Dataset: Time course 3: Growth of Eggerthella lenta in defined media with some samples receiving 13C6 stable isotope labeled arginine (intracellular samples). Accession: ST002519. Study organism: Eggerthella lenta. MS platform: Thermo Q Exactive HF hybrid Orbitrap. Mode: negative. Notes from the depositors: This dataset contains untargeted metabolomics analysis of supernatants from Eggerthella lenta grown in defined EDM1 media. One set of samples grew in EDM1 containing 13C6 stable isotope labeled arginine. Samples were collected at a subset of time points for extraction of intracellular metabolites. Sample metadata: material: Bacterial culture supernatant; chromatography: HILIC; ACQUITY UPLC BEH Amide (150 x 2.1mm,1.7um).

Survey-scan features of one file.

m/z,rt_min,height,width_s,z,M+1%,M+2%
128.062,1.39,1.0e4,6,-,-,-
171.947,1.39,9.8e3,8,-,-,-
227.895,1.40,5.6e4,32,-,-,-
189.940,1.40,2.1e4,36,-,-,-
150.002,1.40,1.2e4,7,-,-,-
146.907,1.41,3.0e4,10,-,-,-
212.021,1.41,2.6e4,5,-,-,-
270.943,1.41,2.1e4,26,-,-,-
158.939,1.41,1.5e4,33,-,-,-
338.831,1.41,1.4e4,34,-,-,-
192.890,1.41,1.2e4,45,-,-,-
388.877,1.41,1.1e4,18,-,-,-
178.904,1.41,7.2e3,4,-,-,-
165.019,1.42,1.0e4,4,-,-,-
212.017,1.44,2.9e4,18,-,-,-
253.827,1.44,1.0e4,23,-,-,-
355.821,1.45,1.4e4,18,-,-,-
128.009,1.45,9.3e3,29,-,-,-
221.903,1.46,3.1e4,43,-,-,-
143.952,1.46,1.6e4,44,-,-,-
207.051,1.46,1.5e4,26,-,-,-
299.866,1.46,1.5e4,18,-,-,-
189.889,1.46,1.4e4,26,-,-,-
105.992,1.46,8.9e3,6,-,-,-
335.836,1.46,8.6e3,8,-,-,-
261.893,1.47,5.0e4,81,-,-,-
242.888,1.47,4.4e4,44,-,-,-
231.871,1.47,3.6e4,13,-,-,-
269.845,1.47,1.5e4,82,-,-,-
353.862,1.47,8.1e3,9,-,-,-
200.129,1.48,7.9e4,3,-,-,-
190.882,1.48,4.0e4,10,-,-,-
281.950,1.48,2.1e4,13,-,-,-
494.791,1.48,2.0e4,15,-,-,-
116.906,1.48,1.8e4,5,-,-,-
126.031,1.48,1.5e4,34,-,-,-
152.986,1.48,1.1e4,7,-,-,-
155.046,1.48,1.1e4,9,-,-,-
263.890,1.50,3.5e4,84,-,-,-
365.850,1.50,3.5e4,40,-,-,-
127.870,1.50,2.5e4,32,-,-,-
231.945,1.50,2.4e4,26,-,-,-
347.872,1.50,2.0e4,32,-,-,-
244.885,1.50,1.9e4,30,-,-,-
250.920,1.50,1.7e4,39,-,-,-
264.889,1.50,1.6e4,44,-,-,-
210.884,1.50,1.5e4,44,-,-,-
206.973,1.50,1.3e4,10,-,-,-
258.819,1.50,1.2e4,20,-,-,-
193.927,1.50,1.2e4,37,-,-,-
234.935,1.50,9.0e3,13,-,-,-
521.815,1.50,8.5e3,7,-,-,-
275.880,1.51,8.0e4,45,-,-,-
91.020,1.51,4.9e4,5,-,-,-
61.998,1.51,3.3e4,9,-,-,-
146.973,1.51,3.1e4,5,-,-,-
190.919,1.51,3.0e4,22,-,-,-
113.009,1.51,3.0e4,7,-,-,-
482.790,1.51,2.8e4,29,-,-,-
112.965,1.51,2.4e4,11,-,-,-
91.000,1.51,2.3e4,12,-,-,-
391.872,1.51,1.9e4,42,-,-,-
115.944,1.51,1.7e4,7,-,-,-
241.914,1.51,1.6e4,13,-,-,-
421.798,1.51,1.3e4,19,-,-,-
462.801,1.51,1.1e4,13,-,-,-
346.865,1.51,1.1e4,10,-,-,-
97.931,1.51,1.0e4,10,-,-,-
453.787,1.51,1.0e4,6,-,-,-
326.847,1.51,1.0e4,6,-,-,-
342.836,1.51,9.7e3,8,-,-,-
157.051,1.51,9.3e3,6,-,-,-
143.054,1.51,8.9e3,5,-,-,-
100.905,1.51,7.2e3,5,-,-,-
190.921,1.52,2.0e4,10,-,-,-
223.840,1.52,1.4e4,15,-,-,-
213.874,1.52,1.4e4,34,-,-,-
285.909,1.53,7.4e4,49,-,-,-
342.853,1.53,1.4e4,78,-,-,-
178.051,1.53,1.4e4,52,-,-,-
201.933,1.53,1.2e4,8,-,-,-
145.070,1.53,1.2e4,60,-,-,-
326.904,1.53,1.1e4,5,-,-,-
235.859,1.53,1.1e4,22,-,-,-
364.862,1.53,9.4e3,6,-,-,-
248.887,1.53,9.4e3,7,-,-,-
496.791,1.53,9.0e3,4,-,-,-
236.930,1.55,4.1e4,82,-,-,-
161.885,1.55,3.7e4,62,-,-,-
190.889,1.55,2.9e4,52,-,-,-
231.918,1.55,2.5e4,48,-,-,-
271.921,1.55,2.3e4,46,-,-,-
124.955,1.55,1.9e4,19,-,-,-
511.793,1.55,1.8e4,37,-,-,-
230.941,1.55,1.5e4,48,-,-,-
211.915,1.55,1.5e4,12,-,-,-
467.803,1.55,1.5e4,32,-,-,-
404.847,1.55,1.5e4,41,-,-,-
195.811,1.55,1.4e4,18,-,-,-
189.946,1.55,1.3e4,30,-,-,-
260.916,1.55,1.1e4,7,-,-,-
134.014,1.55,1.0e4,4,-,-,-
136.895,1.55,9.8e3,18,-,-,-
273.919,1.55,9.7e3,6,-,-,-
114.990,1.55,9.3e3,13,-,-,-
173.082,1.56,7.0e4,3,-,-,-
341.836,1.56,2.7e4,58,-,-,-
100.953,1.56,2.6e4,8,-,-,-
351.868,1.56,2.4e4,71,-,-,-
144.046,1.56,2.3e4,41,-,-,-
259.878,1.56,1.4e4,10,-,-,-
190.915,1.56,1.0e4,4,-,-,-
118.005,1.56,9.3e3,11,-,-,-
102.968,1.56,7.4e3,10,-,-,-
156.030,1.57,1.1e4,49,-,-,-
507.799,1.57,1.1e4,10,-,-,-
190.859,1.57,8.9e3,10,-,-,-
123.902,1.58,3.4e4,49,-,-,-
190.980,1.58,2.4e4,4,-,-,-
232.000,1.58,2.3e4,5,-,-,-
212.135,1.58,1.6e4,4,-,-,-
165.001,1.58,1.2e4,23,-,-,-
288.912,1.58,1.2e4,8,-,-,-
344.865,1.58,1.1e4,7,-,-,-
326.037,1.59,2.5e4,85,-,-,-
128.878,1.59,2.0e4,39,-,-,-
71.014,1.59,1.9e4,8,-,-,-
197.808,1.59,1.4e4,23,-,-,-
116.931,1.59,9.4e3,4,-,-,-
74.025,1.59,8.8e3,5,-,-,-
288.859,1.59,7.3e3,4,-,-,-
221.082,1.61,4.9e4,3,-,-,-
319.857,1.61,1.3e4,26,-,-,-
116.996,1.61,1.0e4,15,-,-,-
127.015,1.62,1.3e4,34,-,-,-
338.841,1.62,9.9e3,13,-,-,-
135.945,1.62,9.4e3,6,-,-,-
256.894,1.63,2.4e4,28,-,-,-
167.932,1.63,2.1e4,3,-,-,-
187.889,1.63,2.1e4,44,-,-,-
379.866,1.63,1.5e4,54,-,-,-
183.898,1.63,1.4e4,20,-,-,-
330.808,1.63,1.1e4,36,-,-,-
333.839,1.63,1.1e4,5,-,-,-
306.859,1.63,9.6e3,6,-,-,-
84.951,1.64,6.5e4,6,-,-,-
229.874,1.64,5.8e4,78,-,-,-
221.843,1.64,5.2e4,85,-,-,-
339.839,1.64,5.0e4,125,-,-,-
190.879,1.64,4.8e4,9,-,-,-
231.865,1.64,3.3e4,9,-,-,-
115.077,1.64,3.3e4,5,-,-,-
277.877,1.64,2.8e4,38,-,-,-
326.830,1.64,2.8e4,35,-,-,-
100.953,1.64,2.6e4,7,-,-,-
486.767,1.64,1.9e4,49,-,-,-
249.942,1.64,1.7e4,39,-,-,-
297.827,1.64,1.6e4,35,-,-,-
110.934,1.64,1.3e4,6,-,-,-
193.932,1.64,1.2e4,9,-,-,-
122.025,1.64,1.2e4,89,-,-,-
256.822,1.64,1.2e4,6,-,-,-
65.014,1.64,1.0e4,16,-,-,-
187.895,1.64,9.4e3,10,-,-,-
187.814,1.64,7.4e3,8,-,-,-
307.856,1.66,6.9e4,81,-,-,-
149.937,1.66,1.2e4,19,-,-,-
231.871,1.67,3.6e4,27,-,-,-
357.827,1.67,1.5e4,76,-,-,-
305.861,1.67,1.2e4,4,-,-,-
378.811,1.67,9.0e3,25,-,-,-
168.990,1.67,8.4e3,8,-,-,-
438.786,1.67,8.1e3,8,-,-,-
125.899,1.68,1.0e4,14,-,-,-
260.916,1.68,9.7e3,4,-,-,-
115.004,1.69,6.1e4,5,-,-,-
372.808,1.69,1.4e4,38,-,-,-
370.853,1.69,1.3e4,12,-,-,-
241.892,1.69,1.0e4,8,-,-,-
219.930,1.69,1.0e4,10,-,-,-
169.062,1.69,7.5e3,8,-,-,-
358.846,1.71,1.2e4,6,-,-,-
175.981,1.71,8.9e3,6,-,-,-
342.836,1.71,8.3e3,4,-,-,-
206.922,1.71,8.2e3,6,-,-,-
159.066,1.72,3.4e4,12,-,-,-
113.007,1.72,2.9e4,42,-,-,-
259.878,1.72,9.3e3,10,-,-,-
88.009,1.72,8.7e3,4,-,-,-
114.990,1.72,8.5e3,4,-,-,-
185.093,1.73,1.2e4,21,-,-,-
164.035,1.73,1.2e4,40,-,-,-
90.999,1.73,1.1e4,10,-,-,-
82.972,1.73,1.0e4,5,-,-,-
171.066,1.73,1.0e4,10,-,-,-
294.897,1.73,1.0e4,12,-,-,-
173.922,1.73,9.2e3,4,-,-,-
91.008,1.73,9.0e3,4,-,-,-
258.819,1.73,8.4e3,12,-,-,-
143.054,1.74,1.1e4,7,-,-,-
496.790,1.74,1.0e4,8,-,-,-
187.894,1.74,8.6e3,8,-,-,-
263.855,1.74,8.1e3,7,-,-,-
100.953,1.75,2.9e4,8,-,-,-
190.939,1.75,2.3e4,41,-,-,-
146.945,1.75,1.8e4,45,-,-,-
187.814,1.75,1.0e4,56,-,-,-
192.900,1.75,1.0e4,17,-,-,-
116.996,1.75,9.9e3,15,-,-,-
288.859,1.75,8.1e3,4,-,-,-
93.046,1.77,3.9e4,4,-,-,-
112.988,1.77,3.1e4,29,-,-,-
207.066,1.77,2.4e4,3,-,-,-
116.931,1.77,1.3e4,25,-,-,-
193.932,1.77,1.0e4,16,-,-,-
195.895,1.77,9.6e3,41,-,-,-
309.047,1.77,8.1e3,7,-,-,-
484.791,1.78,2.1e4,38,-,-,-
384.847,1.78,1.5e4,45,-,-,-
235.909,1.78,1.1e4,19,-,-,-
539.788,1.78,9.5e3,10,-,-,-
173.082,1.79,6.5e4,4,-,-,-
190.919,1.79,2.3e4,15,-,-,-
212.063,1.79,1.4e4,9,-,-,-
91.030,1.79,1.3e4,54,-,-,-
115.015,1.79,1.2e4,10,-,-,-
385.846,1.79,1.2e4,38,-,-,-
143.939,1.79,1.1e4,31,-,-,-
388.877,1.79,1.1e4,21,-,-,-
118.005,1.79,1.0e4,25,-,-,-
328.828,1.79,1.0e4,10,-,-,-
294.179,1.79,9.5e3,6,-,-,-
135.971,1.79,9.2e3,9,-,-,-
178.916,1.79,9.1e3,19,-,-,-
358.847,1.79,8.3e3,10,-,-,-
178.904,1.79,7.8e3,8,-,-,-
241.828,1.79,7.7e3,11,-,-,-
98.949,1.80,5.6e4,45,-,-,-
498.785,1.80,2.3e4,78,-,-,-
165.056,1.80,1.6e4,50,-,-,-
207.051,1.80,1.4e4,4,-,-,-
507.798,1.80,1.1e4,9,-,-,-
238.858,1.80,1.1e4,10,-,-,-
113.024,1.80,1.0e4,12,-,-,-
122.033,1.80,9.2e3,13,-,-,-
499.781,1.80,9.1e3,10,-,-,-
134.014,1.82,1.1e4,13,-,-,-
190.882,1.83,3.5e4,11,-,-,-
116.905,1.83,1.1e4,23,-,-,-
150.002,1.83,7.6e3,6,-,-,-
138.860,1.84,2.2e4,44,-,-,-
133.051,1.84,1.6e4,37,-,-,-
192.911,1.84,1.2e4,63,-,-,-
100.905,1.84,1.1e4,10,-,-,-
372.840,1.84,1.1e4,9,-,-,-
163.882,1.84,1.1e4,25,-,-,-
186.077,1.84,9.9e3,11,-,-,-
266.851,1.84,9.6e3,9,-,-,-
235.862,1.84,9.0e3,9,-,-,-
241.832,1.84,8.2e3,7,-,-,-
189.889,1.85,7.8e3,7,-,-,-
155.897,1.88,1.6e4,49,-,-,-
102.934,1.88,1.4e4,9,-,-,-
279.857,1.88,1.1e4,42,-,-,-
112.981,1.88,1.0e4,7,-,-,-
201.933,1.88,8.7e3,7,-,-,-
173.922,1.88,8.7e3,14,-,-,-
273.919,1.88,8.4e3,4,-,-,-
112.004,1.88,8.0e3,10,-,-,-
159.066,1.89,6.1e4,5,-,-,-
100.953,1.89,2.1e4,7,-,-,-
352.854,1.89,1.6e4,85,-,-,-
466.795,1.89,1.4e4,35,-,-,-
110.025,1.89,1.4e4,89,-,-,-
146.932,1.89,1.3e4,8,-,-,-
128.009,1.89,1.1e4,15,-,-,-
235.993,1.89,1.1e4,139,-,-,-
331.933,1.89,9.1e3,10,-,-,-
65.015,1.89,8.3e3,9,-,-,-
125.899,1.90,1.1e4,7,-,-,-
289.886,1.90,7.6e3,10,-,-,-
127.015,1.91,9.9e3,12,-,-,-
302.899,1.93,2.1e4,81,-,-,-
390.838,1.93,1.4e4,39,-,-,-
238.858,1.93,1.1e4,11,-,-,-
235.908,1.93,1.0e4,5,-,-,-
206.973,1.93,8.5e3,13,-,-,-
143.054,1.93,8.0e3,7,-,-,-
140.986,1.94,5.7e4,4,-,-,-
417.855,1.94,1.8e4,25,-,-,-
326.904,1.94,1.1e4,7,-,-,-
172.958,1.94,1.0e4,22,-,-,-
119.947,1.94,9.9e3,9,-,-,-
276.018,1.94,9.8e3,12,-,-,-
137.940,1.94,7.7e3,11,-,-,-
265.886,1.94,7.4e3,5,-,-,-
231.942,1.95,2.0e4,10,-,-,-
257.914,1.96,1.1e4,63,-,-,-
342.836,1.96,9.3e3,10,-,-,-
231.945,1.98,1.9e4,12,-,-,-
110.976,2.00,5.4e4,8,-,-,-
145.051,2.00,5.1e4,3,-,-,-
189.946,2.00,1.2e4,11,-,-,-
260.916,2.00,9.6e3,16,-,-,-
176.039,2.00,9.5e3,9,-,-,-
134.014,2.00,9.0e3,4,-,-,-
91.008,2.01,2.2e4,6,-,-,-
214.081,2.01,1.1e4,36,-,-,-
169.834,2.01,7.8e3,10,-,-,-
186.864,2.03,8.0e3,9,-,-,-
232.859,2.04,2.8e4,10,-,-,-
182.919,2.04,2.7e4,53,-,-,-
191.000,2.04,2.0e4,41,-,-,-
124.891,2.04,1.9e4,15,-,-,-
263.920,2.04,1.8e4,23,-,-,-
184.915,2.04,1.3e4,65,-,-,-
249.942,2.04,1.2e4,7,-,-,-
113.024,2.04,1.0e4,11,-,-,-
117.021,2.04,9.3e3,18,-,-,-
221.875,2.05,2.9e4,11,-,-,-
222.914,2.05,2.2e4,14,-,-,-
188.895,2.05,2.0e4,15,-,-,-
116.906,2.05,1.1e4,16,-,-,-
370.853,2.05,8.1e3,9,-,-,-
284.838,2.06,3.3e4,43,-,-,-
292.870,2.06,2.7e4,52,-,-,-
212.020,2.06,2.4e4,34,-,-,-
113.009,2.06,2.0e4,4,-,-,-
269.907,2.06,1.7e4,11,-,-,-
235.933,2.06,1.2e4,9,-,-,-
178.916,2.06,1.2e4,17,-,-,-
307.845,2.06,1.1e4,8,-,-,-
274.859,2.06,9.6e3,8,-,-,-
193.932,2.06,9.3e3,17,-,-,-
232.764,2.06,9.2e3,16,-,-,-
365.861,2.06,7.3e3,6,-,-,-
213.884,2.08,4.8e4,15,-,-,-
170.884,2.08,4.7e4,30,-,-,-
213.917,2.08,3.6e4,6,-,-,-
244.897,2.08,3.0e4,7,-,-,-
309.860,2.08,3.0e4,10,-,-,-
324.846,2.08,2.8e4,8,-,-,-
190.975,2.08,2.8e4,4,-,-,-
370.840,2.08,2.5e4,8,-,-,-
259.878,2.08,1.7e4,11,-,-,-
383.848,2.08,1.5e4,10,-,-,-
372.840,2.08,1.2e4,10,-,-,-
250.920,2.08,1.2e4,26,-,-,-
186.898,2.09,6.4e4,12,-,-,-
282.841,2.09,5.9e4,39,-,-,-
228.905,2.09,4.0e4,11,-,-,-
247.892,2.09,4.0e4,7,1,21,32
180.919,2.09,3.3e4,43,-,-,-
60.475,2.09,2.0e4,7,-,-,-
190.918,2.09,2.0e4,21,-,-,-
319.889,2.09,1.9e4,6,-,-,-
234.856,2.09,1.9e4,10,-,-,-
356.830,2.09,1.9e4,24,-,-,-
193.911,2.09,1.8e4,7,-,-,-
183.898,2.09,1.7e4,9,-,-,-
288.912,2.09,1.7e4,11,-,-,-
186.906,2.09,1.7e4,12,-,-,-
211.915,2.09,1.6e4,38,-,-,-
294.897,2.09,1.6e4,14,-,-,-
60.476,2.09,1.6e4,8,-,-,-
166.892,2.09,1.5e4,10,-,-,-
219.930,2.09,1.5e4,21,-,-,-
314.818,2.09,1.4e4,8,-,-,-
246.895,2.09,1.4e4,6,-,-,-
249.849,2.09,1.4e4,6,-,-,-
212.063,2.09,1.2e4,17,-,-,-
343.820,2.09,1.2e4,15,-,-,-
145.862,2.09,1.1e4,9,-,-,-
235.861,2.09,1.1e4,7,-,-,-
265.886,2.09,9.7e3,14,-,-,-
358.827,2.09,8.4e3,5,-,-,-
60.975,2.09,8.3e3,5,-,-,-
292.896,2.10,7.9e4,10,-,-,-
122.894,2.10,5.4e4,10,-,-,-
161.914,2.10,2.6e4,16,-,-,-
146.971,2.10,2.6e4,22,-,-,-
368.858,2.10,2.5e4,65,-,-,-
223.872,2.10,1.8e4,13,-,-,-
149.913,2.10,1.8e4,8,-,-,-
163.914,2.10,1.8e4,16,-,-,-
104.928,2.10,1.4e4,22,-,-,-
273.884,2.10,1.2e4,28,-,-,-
62.985,2.10,1.2e4,10,-,-,-
112.040,2.10,1.1e4,11,-,-,-
187.908,2.10,1.0e4,62,-,-,-
364.862,2.10,9.9e3,10,-,-,-
501.782,2.10,9.4e3,10,-,-,-
336.879,2.10,8.6e3,6,-,-,-
185.896,2.10,7.4e3,7,-,-,-
117.925,2.10,7.1e3,13,-,-,-
214.939,2.12,2.4e4,8,-,-,-
118.927,2.12,2.2e4,61,-,-,-
355.821,2.12,1.5e4,13,-,-,-
339.200,2.12,1.1e4,22,-,-,-
357.845,2.12,9.9e3,4,-,-,-
